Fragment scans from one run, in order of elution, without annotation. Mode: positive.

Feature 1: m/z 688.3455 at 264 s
[70.0660, 6%]
[116.0702, 11%]
[183.1489, 53%]
[184.1546, 8%]
[211.1438, 51%]
[212.1475, 7%]
[268.0717, 28%]
[326.2069, 21%]
[327.2111, 6%]
[335.1501, 100%]
[336.1526, 21%]
[363.1447, 62%]
[364.1471, 12%]
[460.1977, 17%]

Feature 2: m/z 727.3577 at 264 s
[107.9684, 5%]
[116.0703, 5%]
[183.1496, 36%]
[211.1445, 58%]
[229.1556, 5%]
[307.0815, 15%]
[326.2023, 11%]
[374.1604, 100%]
[375.1628, 33%]
[402.1572, 41%]

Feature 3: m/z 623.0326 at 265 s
[289.9429, 5%]
[331.9546, 9%]
[351.9621, 7%]
[393.9707, 17%]
[413.9762, 13%]
[415.9746, 10%]
[455.9881, 19%]
[475.9945, 23%]
[477.9892, 40%]
[478.9893, 5%]
[540.0068, 90%]
[541.0071, 11%]
[558.0151, 28%]
[623.0319, 100%]

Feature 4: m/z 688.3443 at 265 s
[116.0704, 10%]
[183.1499, 59%]
[184.1538, 7%]
[211.1449, 39%]
[212.1505, 8%]
[229.1534, 11%]
[268.0728, 30%]
[269.0759, 10%]
[326.2098, 16%]
[335.1505, 100%]
[336.1573, 22%]
[363.1429, 66%]
[364.1491, 17%]
[460.1960, 14%]

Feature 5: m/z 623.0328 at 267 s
[289.9435, 6%]
[331.9540, 9%]
[351.9600, 7%]
[393.9711, 19%]
[413.9769, 14%]
[415.9725, 12%]
[455.9869, 17%]
[457.9822, 5%]
[475.9931, 21%]
[477.9905, 34%]
[540.0052, 89%]
[541.0078, 11%]
[558.0156, 29%]
[623.0327, 100%]

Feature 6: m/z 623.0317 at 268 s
[331.9529, 10%]
[351.9597, 8%]
[373.9605, 5%]
[393.9709, 20%]
[413.9756, 15%]
[415.9733, 11%]
[455.9864, 17%]
[457.9814, 6%]
[475.9926, 20%]
[477.9881, 32%]
[540.0052, 93%]
[541.0081, 11%]
[558.0154, 30%]
[623.0317, 100%]

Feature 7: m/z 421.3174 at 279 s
[292.1990, 11%]
[293.2083, 5%]
[302.1854, 10%]
[376.2603, 100%]
[377.2624, 17%]
[394.2744, 9%]

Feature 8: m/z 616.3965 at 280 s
[217.1292, 2%]
[310.2742, 100%]
[311.2765, 21%]
[312.2814, 3%]
[473.3416, 5%]
[501.3303, 4%]
[540.0040, 3%]
[616.3972, 5%]

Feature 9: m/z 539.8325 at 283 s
[70.0655, 8%]
[133.0628, 5%]
[213.0845, 11%]
[230.1132, 80%]
[231.1155, 6%]
[252.1342, 8%]
[310.2741, 100%]
[311.2787, 17%]
[337.2231, 5%]
[338.2243, 3%]
[365.2217, 5%]
[457.3464, 8%]
[485.3372, 12%]
[486.3467, 4%]

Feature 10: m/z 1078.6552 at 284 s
[230.1141, 16%]
[310.2746, 87%]
[311.2751, 17%]
[337.2242, 15%]
[365.2185, 30%]
[366.2217, 7%]
[457.3427, 10%]
[485.3347, 17%]
[594.3265, 100%]
[595.3267, 33%]
[596.3301, 6%]
[849.5419, 18%]
[850.5550, 9%]
[1078.6527, 54%]

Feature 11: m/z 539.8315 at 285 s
[70.0654, 8%]
[155.0861, 4%]
[183.1477, 6%]
[213.0855, 10%]
[230.1132, 67%]
[231.1165, 4%]
[252.1412, 4%]
[310.2751, 100%]
[311.2774, 20%]
[337.2232, 17%]
[365.2170, 11%]
[458.3382, 3%]
[485.3351, 9%]
[486.3499, 3%]

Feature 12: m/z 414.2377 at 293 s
[119.0863, 3%]
[329.1704, 10%]
[396.2257, 23%]
[397.2179, 7%]
[414.2364, 100%]

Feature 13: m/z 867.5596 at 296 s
[229.1546, 14%]
[286.1764, 3%]
[310.2748, 100%]
[311.2784, 15%]
[312.2791, 2%]
[383.2287, 39%]
[384.2302, 6%]
[457.3420, 11%]
[458.3457, 3%]
[485.3343, 13%]
[486.3362, 4%]
[639.4127, 3%]
[867.5568, 25%]

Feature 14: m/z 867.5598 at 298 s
[155.0837, 3%]
[229.1541, 12%]
[286.1765, 9%]
[310.2744, 100%]
[311.2732, 18%]
[383.2284, 37%]
[384.2308, 5%]
[457.3439, 17%]
[458.3454, 4%]
[485.3357, 16%]
[486.3486, 3%]
[639.4078, 2%]
[640.4208, 3%]
[867.5609, 18%]

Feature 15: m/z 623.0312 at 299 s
[331.9535, 12%]
[351.9596, 10%]
[393.9694, 15%]
[395.9688, 6%]
[413.9779, 14%]
[415.9733, 14%]
[455.9864, 17%]
[457.9832, 5%]
[475.9934, 16%]
[477.9879, 39%]
[540.0056, 90%]
[541.0088, 11%]
[558.0159, 27%]
[623.0319, 100%]

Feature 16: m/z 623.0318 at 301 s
[331.9529, 10%]
[351.9586, 7%]
[353.9547, 6%]
[393.9702, 19%]
[413.9760, 13%]
[415.9729, 14%]
[455.9886, 19%]
[457.9828, 8%]
[475.9927, 17%]
[477.9895, 33%]
[540.0056, 90%]
[541.0078, 13%]
[558.0167, 29%]
[623.0328, 100%]

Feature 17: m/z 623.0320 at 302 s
[289.9437, 6%]
[331.9548, 10%]
[351.9609, 7%]
[393.9698, 19%]
[413.9763, 12%]
[415.9722, 11%]
[455.9889, 18%]
[457.9824, 6%]
[475.9940, 19%]
[477.9892, 37%]
[540.0056, 91%]
[541.0088, 12%]
[558.0167, 35%]
[623.0330, 100%]

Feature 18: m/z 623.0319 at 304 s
[289.9445, 5%]
[331.9536, 9%]
[351.9602, 6%]
[393.9700, 18%]
[413.9769, 11%]
[415.9724, 9%]
[455.9877, 16%]
[457.9864, 4%]
[475.9934, 15%]
[477.9902, 32%]
[540.0066, 80%]
[541.0081, 8%]
[558.0171, 26%]
[623.0323, 100%]

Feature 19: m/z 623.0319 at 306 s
[331.9542, 13%]
[351.9597, 6%]
[353.9571, 6%]
[393.9715, 19%]
[413.9773, 14%]
[415.9738, 13%]
[455.9883, 16%]
[457.9830, 8%]
[475.9930, 17%]
[477.9883, 35%]
[540.0056, 88%]
[541.0079, 10%]
[558.0170, 30%]
[623.0320, 100%]

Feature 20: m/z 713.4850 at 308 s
[229.1552, 8%]
[310.2749, 100%]
[311.2787, 19%]
[457.3413, 11%]
[485.3395, 14%]
[486.3459, 4%]
[713.4786, 7%]

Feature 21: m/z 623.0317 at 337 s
[289.9424, 5%]
[331.9543, 11%]
[351.9602, 5%]
[393.9711, 20%]
[413.9791, 10%]
[415.9727, 11%]
[455.9883, 16%]
[457.9843, 6%]
[475.9928, 21%]
[477.9879, 28%]
[540.0060, 87%]
[541.0115, 8%]
[558.0178, 27%]
[623.0322, 100%]

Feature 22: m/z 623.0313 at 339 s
[290.9300, 4%]
[291.9395, 5%]
[331.9530, 7%]
[351.9605, 5%]
[393.9712, 15%]
[413.9769, 14%]
[415.9728, 10%]
[455.9874, 14%]
[475.9937, 16%]
[477.9889, 32%]
[540.0056, 82%]
[541.0098, 9%]
[558.0168, 24%]
[623.0318, 100%]

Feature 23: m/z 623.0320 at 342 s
[331.9517, 9%]
[351.9586, 8%]
[393.9711, 22%]
[413.9752, 11%]
[415.9709, 12%]
[455.9872, 20%]
[457.9847, 6%]
[475.9919, 21%]
[477.9886, 30%]
[478.9904, 6%]
[540.0062, 83%]
[541.0083, 11%]
[558.0166, 29%]
[623.0328, 100%]

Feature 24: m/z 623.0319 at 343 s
[289.9424, 5%]
[331.9544, 8%]
[351.9622, 9%]
[393.9713, 20%]
[413.9741, 11%]
[415.9727, 12%]
[455.9872, 19%]
[457.9838, 8%]
[475.9931, 19%]
[477.9882, 36%]
[540.0056, 90%]
[541.0092, 11%]
[558.0155, 32%]
[623.0313, 100%]

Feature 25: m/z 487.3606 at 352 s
[485.1123, 26%]
[487.3612, 100%]

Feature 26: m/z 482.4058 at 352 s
[167.0560, 9%]
[207.0316, 12%]
[223.0637, 63%]
[224.0659, 17%]
[225.0441, 77%]
[226.0425, 22%]
[227.0392, 11%]
[281.0513, 16%]
[285.0122, 11%]
[297.0806, 10%]
[299.0616, 100%]
[300.0632, 37%]
[301.0594, 22%]
[355.0693, 18%]

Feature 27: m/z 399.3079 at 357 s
[398.2431, 13%]
[399.2413, 8%]
[399.3085, 100%]

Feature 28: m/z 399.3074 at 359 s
[184.0774, 5%]
[399.3074, 100%]

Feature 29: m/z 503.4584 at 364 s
[123.1172, 8%]
[364.3178, 5%]
[430.3712, 15%]
[431.3703, 6%]
[432.3836, 3%]
[501.3752, 100%]
[503.4549, 11%]

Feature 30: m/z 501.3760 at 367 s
[123.1173, 7%]
[364.3195, 5%]
[365.3147, 2%]
[430.3652, 13%]
[431.3740, 5%]
[432.3806, 4%]
[501.3753, 100%]

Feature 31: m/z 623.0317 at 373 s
[289.9422, 6%]
[331.9532, 14%]
[351.9604, 6%]
[393.9694, 20%]
[395.9651, 5%]
[413.9779, 11%]
[415.9730, 12%]
[455.9858, 16%]
[475.9940, 18%]
[477.9887, 33%]
[540.0057, 90%]
[541.0057, 9%]
[558.0156, 32%]
[623.0317, 100%]

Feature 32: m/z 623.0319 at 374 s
[331.9529, 8%]
[333.9463, 4%]
[351.9607, 5%]
[353.9567, 5%]
[393.9700, 19%]
[413.9765, 13%]
[415.9739, 12%]
[455.9876, 16%]
[475.9939, 18%]
[477.9906, 33%]
[540.0057, 87%]
[541.0071, 10%]
[558.0175, 28%]
[623.0327, 100%]

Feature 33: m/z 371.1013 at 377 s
[73.0477, 17%]
[91.0577, 17%]
[167.0562, 15%]
[266.9992, 42%]
[268.9780, 35%]
[281.0507, 12%]
[283.0300, 17%]
[285.0099, 100%]
[286.0088, 25%]
[287.0080, 13%]
[299.0611, 49%]
[301.0620, 12%]
[303.0193, 20%]
[355.0728, 11%]

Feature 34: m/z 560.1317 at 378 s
[91.0602, 5%]
[223.0627, 6%]
[224.0634, 10%]
[225.0590, 11%]
[226.0592, 7%]
[227.0570, 6%]
[228.0417, 7%]
[287.0002, 6%]
[300.0638, 12%]
[301.0630, 8%]
[357.0698, 17%]
[358.0657, 13%]
[359.0696, 7%]
[560.1310, 100%]

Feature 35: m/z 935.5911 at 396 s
[305.9800, 100%]
[306.9825, 13%]
[650.5778, 5%]
[818.6622, 4%]
[935.5862, 21%]

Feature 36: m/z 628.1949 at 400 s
[223.0635, 53%]
[224.0648, 12%]
[225.0441, 34%]
[281.0493, 11%]
[285.0100, 47%]
[299.0619, 65%]
[300.0633, 16%]
[303.0190, 10%]
[355.0701, 100%]
[356.0698, 22%]
[357.0659, 16%]
[359.0297, 30%]
[360.0294, 12%]
[371.1019, 21%]

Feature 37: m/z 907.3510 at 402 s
[515.1877, 1%]
[768.2795, 1%]
[886.3660, 1%]
[887.3694, 1%]
[907.3507, 100%]

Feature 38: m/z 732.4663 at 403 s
[184.0730, 2%]
[563.5043, 3%]
[589.5172, 2%]
[591.5329, 2%]
[592.5445, 3%]
[674.3848, 3%]
[676.3989, 7%]
[677.4026, 3%]
[730.4525, 24%]
[732.4672, 100%]

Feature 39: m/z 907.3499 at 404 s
[305.9781, 3%]
[907.3508, 100%]

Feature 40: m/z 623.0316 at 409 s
[289.9431, 5%]
[331.9518, 9%]
[351.9588, 6%]
[393.9705, 17%]
[413.9769, 13%]
[415.9723, 12%]
[455.9872, 16%]
[457.9856, 5%]
[475.9931, 19%]
[477.9885, 30%]
[540.0063, 80%]
[541.0076, 7%]
[558.0162, 27%]
[623.0325, 100%]

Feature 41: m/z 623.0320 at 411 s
[331.9524, 7%]
[351.9588, 8%]
[353.9559, 5%]
[393.9693, 16%]
[413.9771, 11%]
[415.9730, 11%]
[455.9877, 15%]
[457.9835, 4%]
[475.9937, 14%]
[477.9891, 27%]
[540.0053, 79%]
[541.0095, 10%]
[558.0159, 27%]
[623.0315, 100%]

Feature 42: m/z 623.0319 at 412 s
[329.9589, 5%]
[331.9519, 9%]
[351.9587, 7%]
[393.9705, 19%]
[413.9767, 14%]
[415.9709, 13%]
[455.9883, 18%]
[457.9823, 5%]
[475.9925, 19%]
[477.9894, 38%]
[540.0060, 94%]
[541.0092, 11%]
[558.0158, 35%]
[623.0329, 100%]

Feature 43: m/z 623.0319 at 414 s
[289.9455, 4%]
[331.9521, 9%]
[351.9588, 5%]
[353.9552, 5%]
[393.9702, 18%]
[413.9751, 11%]
[415.9749, 11%]
[455.9875, 15%]
[475.9928, 17%]
[477.9873, 35%]
[540.0054, 84%]
[541.0100, 7%]
[558.0138, 27%]
[623.0313, 100%]

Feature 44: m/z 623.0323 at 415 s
[289.9425, 6%]
[331.9529, 7%]
[351.9589, 10%]
[393.9701, 19%]
[413.9752, 11%]
[415.9739, 10%]
[455.9869, 15%]
[457.9828, 4%]
[475.9934, 18%]
[477.9886, 33%]
[540.0049, 87%]
[541.0048, 10%]
[558.0158, 26%]
[623.0317, 100%]

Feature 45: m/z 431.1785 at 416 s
[415.1481, 7%]
[416.1552, 6%]
[429.3175, 32%]
[431.1783, 100%]

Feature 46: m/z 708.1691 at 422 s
[223.0696, 6%]
[287.0039, 9%]
[301.0563, 7%]
[355.0694, 10%]
[356.0704, 12%]
[357.0620, 14%]
[358.0703, 8%]
[359.0729, 8%]
[362.0247, 8%]
[373.1011, 11%]
[563.5004, 31%]
[564.5062, 33%]
[565.5113, 14%]
[708.1705, 100%]

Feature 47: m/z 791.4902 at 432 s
[184.0737, 9%]
[198.9735, 7%]
[216.9856, 3%]
[605.5466, 8%]
[606.5588, 7%]
[735.4235, 4%]
[791.4901, 100%]

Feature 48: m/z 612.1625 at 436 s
[207.0314, 10%]
[223.0641, 78%]
[224.0648, 9%]
[225.0431, 39%]
[226.0397, 11%]
[281.0503, 13%]
[285.0116, 13%]
[297.0840, 18%]
[299.0624, 100%]
[300.0624, 28%]
[301.0551, 10%]
[355.0685, 76%]
[356.0681, 18%]
[357.0678, 8%]

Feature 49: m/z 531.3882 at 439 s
[531.2443, 4%]
[531.3868, 100%]

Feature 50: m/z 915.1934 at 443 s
[283.9972, 5%]
[285.0074, 3%]
[359.0419, 3%]
[416.0275, 4%]
[915.1914, 100%]

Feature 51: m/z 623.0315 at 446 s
[289.9453, 5%]
[331.9541, 8%]
[351.9596, 6%]
[393.9699, 17%]
[413.9756, 12%]
[415.9714, 13%]
[455.9859, 17%]
[457.9819, 8%]
[475.9939, 19%]
[477.9889, 35%]
[540.0057, 90%]
[541.0089, 9%]
[558.0156, 32%]
[623.0312, 100%]

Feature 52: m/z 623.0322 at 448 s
[289.9425, 5%]
[331.9529, 6%]
[351.9599, 6%]
[393.9709, 11%]
[413.9749, 10%]
[415.9734, 11%]
[455.9880, 15%]
[457.9814, 4%]
[475.9941, 17%]
[477.9897, 30%]
[540.0056, 73%]
[541.0067, 9%]
[558.0161, 23%]
[623.0314, 100%]

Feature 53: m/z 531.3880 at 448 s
[107.9656, 10%]
[531.3857, 100%]

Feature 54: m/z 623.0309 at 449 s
[289.9429, 5%]
[331.9556, 9%]
[351.9593, 6%]
[393.9699, 18%]
[413.9761, 11%]
[415.9727, 10%]
[455.9868, 17%]
[457.9844, 7%]
[475.9930, 16%]
[477.9879, 31%]
[540.0046, 85%]
[541.0055, 13%]
[558.0161, 34%]
[623.0322, 100%]

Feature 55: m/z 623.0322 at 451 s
[289.9434, 5%]
[331.9517, 8%]
[351.9583, 6%]
[353.9568, 5%]
[393.9699, 23%]
[413.9766, 14%]
[415.9697, 12%]
[455.9883, 17%]
[475.9934, 19%]
[477.9871, 35%]
[540.0063, 93%]
[541.0099, 11%]
[558.0162, 33%]
[623.0323, 100%]

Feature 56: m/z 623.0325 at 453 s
[331.9516, 10%]
[351.9602, 8%]
[393.9703, 21%]
[413.9778, 10%]
[415.9717, 10%]
[455.9878, 16%]
[457.9846, 7%]
[475.9933, 22%]
[477.9890, 30%]
[540.0051, 84%]
[541.0070, 8%]
[553.3871, 6%]
[558.0161, 29%]
[623.0323, 100%]

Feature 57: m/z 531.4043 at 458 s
[73.0290, 32%]
[105.0010, 100%]
[123.1150, 12%]

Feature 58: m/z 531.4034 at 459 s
[71.0861, 29%]
[105.0006, 100%]
[107.9655, 45%]
[196.9862, 26%]
[345.2131, 24%]

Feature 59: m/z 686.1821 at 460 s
[223.0635, 63%]
[224.0645, 20%]
[225.0420, 29%]
[281.0499, 20%]
[285.0083, 15%]
[299.0632, 100%]
[300.0652, 16%]
[301.0625, 18%]
[355.0693, 79%]
[356.0748, 26%]
[357.0658, 18%]
[359.0304, 19%]
[371.1033, 16%]
[429.0891, 18%]

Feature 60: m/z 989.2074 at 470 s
[989.2112, 100%]

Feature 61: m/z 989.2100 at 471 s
[527.0812, 5%]
[528.0918, 4%]
[989.2122, 100%]

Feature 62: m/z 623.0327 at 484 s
[107.9655, 7%]
[289.9394, 8%]
[331.9539, 7%]
[393.9717, 18%]
[413.9755, 13%]
[415.9706, 18%]
[455.9879, 20%]
[475.9956, 27%]
[477.9907, 39%]
[540.0080, 82%]
[541.0117, 11%]
[558.0164, 28%]
[620.4424, 9%]
[623.0315, 100%]

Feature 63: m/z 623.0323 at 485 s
[289.9467, 7%]
[351.9587, 12%]
[393.9751, 16%]
[413.9757, 7%]
[415.9793, 10%]
[455.9854, 14%]
[457.9777, 7%]
[475.9967, 13%]
[477.9871, 22%]
[540.0045, 71%]
[541.0139, 7%]
[558.0168, 32%]
[620.4398, 10%]
[623.0325, 100%]

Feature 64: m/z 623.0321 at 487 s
[176.0642, 6%]
[331.9540, 10%]
[393.9655, 21%]
[411.9806, 7%]
[413.9769, 15%]
[415.9766, 8%]
[455.9862, 16%]
[475.9924, 19%]
[477.9865, 29%]
[540.0042, 85%]
[541.0097, 16%]
[558.0193, 24%]
[620.4310, 8%]
[623.0310, 100%]

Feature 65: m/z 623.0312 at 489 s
[331.9492, 14%]
[351.9612, 9%]
[353.9586, 9%]
[393.9673, 19%]
[413.9685, 9%]
[415.9731, 17%]
[455.9859, 24%]
[475.9923, 19%]
[477.9883, 22%]
[540.0061, 76%]
[541.0109, 12%]
[558.0152, 29%]
[620.4394, 7%]
[623.0325, 100%]

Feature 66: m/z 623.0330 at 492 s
[331.9513, 9%]
[393.9678, 19%]
[415.9741, 19%]
[455.9913, 21%]
[457.9763, 9%]
[475.9828, 10%]
[477.9870, 26%]
[540.0040, 90%]
[541.0112, 14%]
[558.0207, 33%]
[619.4474, 7%]
[620.4357, 10%]
[621.4400, 6%]
[623.0334, 100%]

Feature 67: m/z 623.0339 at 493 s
[269.9379, 6%]
[331.9548, 8%]
[353.9576, 8%]
[393.9703, 17%]
[413.9799, 10%]
[415.9709, 8%]
[455.9903, 11%]
[475.9897, 22%]
[477.9902, 26%]
[540.0050, 100%]
[558.0143, 23%]
[619.4400, 9%]
[621.4152, 7%]
[623.0322, 99%]

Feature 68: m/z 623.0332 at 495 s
[333.9442, 8%]
[351.9564, 8%]
[393.9728, 16%]
[413.9720, 10%]
[415.9720, 7%]
[455.9870, 18%]
[475.9957, 26%]
[477.9888, 29%]
[478.9879, 7%]
[540.0071, 92%]
[541.0147, 11%]
[558.0128, 28%]
[620.4406, 9%]
[623.0333, 100%]

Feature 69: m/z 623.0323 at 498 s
[287.9440, 7%]
[331.9597, 8%]
[353.9543, 7%]
[393.9691, 21%]
[413.9779, 12%]
[415.9753, 12%]
[455.9920, 18%]
[475.9932, 18%]
[477.9875, 15%]
[478.9904, 7%]
[540.0063, 82%]
[558.0165, 31%]
[620.4493, 9%]
[623.0291, 100%]

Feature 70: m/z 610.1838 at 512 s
[149.0451, 14%]
[167.0556, 21%]
[239.0956, 55%]
[240.0941, 11%]
[285.0104, 44%]
[286.0079, 12%]
[287.0076, 12%]
[299.0640, 56%]
[300.0609, 12%]
[355.0702, 100%]
[356.0707, 38%]
[357.0670, 21%]
[415.0359, 13%]
[418.9972, 20%]

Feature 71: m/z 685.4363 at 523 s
[226.9492, 2%]
[685.4346, 100%]

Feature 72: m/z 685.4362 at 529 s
[685.4359, 100%]

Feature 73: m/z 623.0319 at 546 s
[158.9641, 8%]
[216.9222, 9%]
[291.9403, 9%]
[331.9536, 10%]
[413.9751, 14%]
[415.9632, 9%]
[455.9865, 17%]
[475.9926, 20%]
[477.9877, 24%]
[540.0051, 91%]
[541.0148, 10%]
[558.0193, 28%]
[620.4386, 8%]
[623.0303, 100%]

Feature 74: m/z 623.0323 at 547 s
[125.9925, 7%]
[226.9546, 10%]
[290.9308, 7%]
[353.9580, 7%]
[393.9686, 8%]
[413.9779, 10%]
[415.9754, 15%]
[455.9870, 19%]
[475.9936, 20%]
[477.9933, 29%]
[540.0045, 73%]
[541.0084, 14%]
[558.0151, 33%]
[623.0322, 100%]

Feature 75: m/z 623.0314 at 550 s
[216.9219, 9%]
[226.9497, 16%]
[331.9520, 10%]
[393.9677, 21%]
[413.9799, 12%]
[415.9762, 10%]
[455.9894, 13%]
[475.9910, 19%]
[477.9897, 45%]
[540.0062, 95%]
[541.0090, 11%]
[558.0147, 25%]
[620.4379, 9%]
[623.0324, 100%]

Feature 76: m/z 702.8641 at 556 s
[90.9772, 5%]
[158.9639, 24%]
[226.9510, 100%]
[227.9546, 2%]
[294.9367, 5%]
[362.9265, 14%]
[430.9109, 6%]
[563.5091, 3%]

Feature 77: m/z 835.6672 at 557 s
[86.0979, 8%]
[146.9824, 24%]
[158.9641, 8%]
[184.0746, 8%]
[226.9514, 47%]
[362.9269, 16%]
[430.9140, 18%]
[652.5995, 89%]
[653.6053, 51%]
[654.6130, 12%]
[776.5931, 100%]
[777.5950, 57%]
[778.6036, 14%]
[835.6688, 76%]

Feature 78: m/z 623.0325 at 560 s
[289.9453, 8%]
[331.9539, 10%]
[351.9589, 9%]
[393.9702, 17%]
[413.9745, 12%]
[415.9745, 10%]
[455.9855, 13%]
[457.9821, 6%]
[475.9924, 16%]
[477.9874, 30%]
[540.0068, 87%]
[541.0076, 8%]
[558.0163, 31%]
[623.0309, 100%]

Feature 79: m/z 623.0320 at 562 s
[289.9448, 6%]
[331.9539, 9%]
[351.9606, 8%]
[393.9691, 21%]
[413.9767, 11%]
[415.9718, 11%]
[455.9868, 12%]
[457.9852, 5%]
[475.9932, 20%]
[477.9883, 27%]
[540.0059, 86%]
[541.0081, 10%]
[558.0175, 28%]
[623.0323, 100%]

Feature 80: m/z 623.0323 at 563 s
[289.9427, 7%]
[331.9529, 10%]
[351.9604, 8%]
[393.9705, 17%]
[413.9753, 13%]
[415.9714, 11%]
[455.9870, 17%]
[457.9843, 6%]
[475.9907, 19%]
[477.9892, 33%]
[540.0060, 86%]
[541.0075, 9%]
[558.0177, 27%]
[623.0321, 100%]

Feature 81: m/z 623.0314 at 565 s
[331.9548, 9%]
[351.9615, 9%]
[353.9567, 6%]
[393.9709, 23%]
[413.9770, 11%]
[415.9720, 14%]
[455.9864, 15%]
[457.9845, 6%]
[475.9940, 22%]
[477.9905, 35%]
[540.0068, 88%]
[541.0075, 10%]
[558.0172, 34%]
[623.0319, 100%]

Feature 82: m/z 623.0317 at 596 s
[289.9417, 6%]
[331.9532, 8%]
[351.9597, 8%]
[393.9702, 18%]
[413.9758, 12%]
[415.9728, 11%]
[455.9859, 16%]
[457.9836, 5%]
[475.9936, 17%]
[477.9893, 33%]
[540.0053, 86%]
[541.0092, 11%]
[558.0162, 29%]
[623.0321, 100%]

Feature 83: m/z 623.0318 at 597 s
[287.9493, 5%]
[331.9531, 11%]
[351.9591, 7%]
[393.9707, 21%]
[413.9770, 12%]
[415.9720, 12%]
[455.9869, 16%]
[457.9841, 5%]
[475.9945, 17%]
[477.9888, 29%]
[540.0059, 84%]
[541.0072, 12%]
[558.0159, 29%]
[623.0327, 100%]

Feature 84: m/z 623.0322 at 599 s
[289.9433, 5%]
[331.9532, 10%]
[351.9589, 8%]
[393.9710, 17%]
[413.9770, 12%]
[415.9715, 12%]
[455.9864, 16%]
[475.9933, 20%]
[477.9891, 32%]
[478.9852, 4%]
[540.0058, 85%]
[541.0070, 10%]
[558.0169, 28%]
[623.0319, 100%]

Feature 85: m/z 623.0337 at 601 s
[289.9446, 7%]
[331.9545, 11%]
[351.9603, 8%]
[393.9717, 20%]
[413.9768, 13%]
[415.9738, 15%]
[455.9882, 22%]
[457.9854, 7%]
[475.9941, 21%]
[477.9901, 32%]
[540.0074, 92%]
[541.0109, 11%]
[558.0175, 29%]
[623.0331, 100%]

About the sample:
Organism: Escherichia coli
Mass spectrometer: impact HD
Study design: An Akkermansia muciniphila biosynthetic gene cluster cloned in a vector (pCap05) was expressed in E. coli BL21. Extracts of BL21 cultures carrying the vector are compared with other cultures, the native Akkermansia, and media blanks to find the cluster's products.
Extract: methanol-water (4:1)
Data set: Akkermansia muciniphila BGC cloned vector
Tags: Gut microbiome, Akkermansia muciniphila
